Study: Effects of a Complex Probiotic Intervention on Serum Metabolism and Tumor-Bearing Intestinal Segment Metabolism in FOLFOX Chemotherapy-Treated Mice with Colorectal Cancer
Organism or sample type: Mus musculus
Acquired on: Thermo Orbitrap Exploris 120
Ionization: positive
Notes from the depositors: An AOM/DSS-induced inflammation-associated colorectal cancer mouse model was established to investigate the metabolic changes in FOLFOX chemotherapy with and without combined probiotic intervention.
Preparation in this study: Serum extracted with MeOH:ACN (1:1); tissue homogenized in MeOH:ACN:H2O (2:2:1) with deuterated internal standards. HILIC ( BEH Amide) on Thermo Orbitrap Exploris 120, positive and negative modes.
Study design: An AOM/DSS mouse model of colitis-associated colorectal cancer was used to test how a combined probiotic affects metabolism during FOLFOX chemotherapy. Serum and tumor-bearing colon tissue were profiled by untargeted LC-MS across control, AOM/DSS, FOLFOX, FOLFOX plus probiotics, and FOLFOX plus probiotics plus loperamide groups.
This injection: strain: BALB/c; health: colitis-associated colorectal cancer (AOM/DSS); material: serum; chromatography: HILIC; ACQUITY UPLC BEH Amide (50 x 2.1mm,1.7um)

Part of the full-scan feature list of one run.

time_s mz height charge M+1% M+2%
255 253.202 6.5e4 - - -
256 429.211 5.5e4 - - -
256 266.160 4.1e5 - - -
256 304.162 5.9e4 - - -
257 107.967 5.6e4 - - -
258 597.786 1.9e5 2 68 -
260 156.949 7.8e4 - - -
260 272.172 6.0e4 - - -
260 551.239 8.1e4 - - -
260 349.166 5.2e4 - - -
262 140.093 4.6e5 - - -
262 198.135 7.1e4 - - -
262 369.225 7.0e4 - - -
263 144.928 7.0e4 - - -
264 170.129 6.3e4 - - -
264 156.068 1.6e5 - - -
264 320.109 1.2e5 - - -
264 158.104 9.0e4 - - -
264 128.954 7.4e4 - - -
264 277.103 6.4e4 - - -
264 172.923 6.1e4 - - -
264 239.187 5.9e4 - - -
264 156.065 5.2e4 - - -
264 249.071 5.1e4 - - -
265 404.175 1.5e5 1 23 -
266 255.134 3.0e5 1 13 -
267 662.308 2.4e5 2 72 -
267 712.831 1.5e5 2 68 -
268 337.172 1.6e6 1 13 2
268 225.124 7.9e5 1 12 -
268 239.139 1.0e5 - - -
268 332.193 7.0e4 - - -
269 295.150 2.1e5 1 12 -
269 675.837 6.8e4 2 70 -
271 791.846 7.7e4 - - -
272 187.144 6.4e4 - - -
272 790.882 5.7e4 - - -
273 233.150 7.0e5 - - -
273 740.358 1.9e5 2 79 -
273 820.869 1.9e6 2 81 -
273 831.860 3.6e5 2 76 -
273 861.385 1.7e5 2 94 -
273 842.850 9.8e4 2 69 -
273 430.162 9.3e4 - - -
273 386.124 9.2e4 - - -
273 263.160 8.6e4 - - -
273 839.847 8.3e4 2 69 -
274 770.345 3.9e5 2 94 -
274 359.125 2.0e5 - - -
274 375.099 1.4e5 - - -
274 219.134 9.2e4 - - -
274 781.336 7.6e4 2 81 -
274 402.098 7.4e4 - - -
275 205.118 1.6e5 - - -
275 288.087 7.1e4 - - -
275 969.484 5.8e4 - - -
276 898.920 8.3e5 2 88 -
276 606.942 2.5e5 3 99 -
276 1093.293 2.2e5 - - -
276 599.615 1.9e5 3 75 -
276 1093.541 1.9e5 - - -
276 1093.417 1.8e5 1 33 -
276 1093.666 1.6e5 - - -
276 178.059 1.1e5 - - -
276 266.173 9.7e4 - - -
276 1098.288 9.1e4 - - -
276 909.910 8.5e4 2 95 -
276 1096.040 8.5e4 - - -
276 1096.289 7.8e4 1 44 -
276 972.151 5.9e4 - - -
276 971.154 5.5e4 - - -
276 969.595 5.3e4 - - -
276 257.100 5.1e4 - - -
277 281.048 2.4e5 - - -
277 848.396 1.9e5 2 95 -
277 247.165 1.0e5 - - -
277 1093.915 8.3e4 2 69 -
277 1096.413 6.8e4 1 56 85
277 297.022 6.2e4 - - -
277 1098.664 5.6e4 - - -
277 982.740 3.0e5 2 93 -
277 982.488 1.9e5 2 186 -
277 977.494 1.5e5 - - -
277 977.245 1.4e5 - - -
277 1090.292 9.4e4 - - -
277 977.747 7.7e4 - - -
277 791.386 6.2e4 - - -
277 1094.163 6.0e4 - - -
277 316.979 6.0e4 - - -
277 446.136 5.3e4 - - -
278 304.162 6.2e5 1 11 -
278 262.051 4.0e5 - - -
278 1090.418 1.2e5 - - -
278 206.055 1.1e5 - - -
278 884.389 8.9e4 1 68 -
278 1094.540 7.1e4 - - -
278 1098.787 5.4e4 - - -
278 1090.164 5.3e4 - - -
279 275.160 1.4e5 - - -
279 239.001 1.0e5 - - -
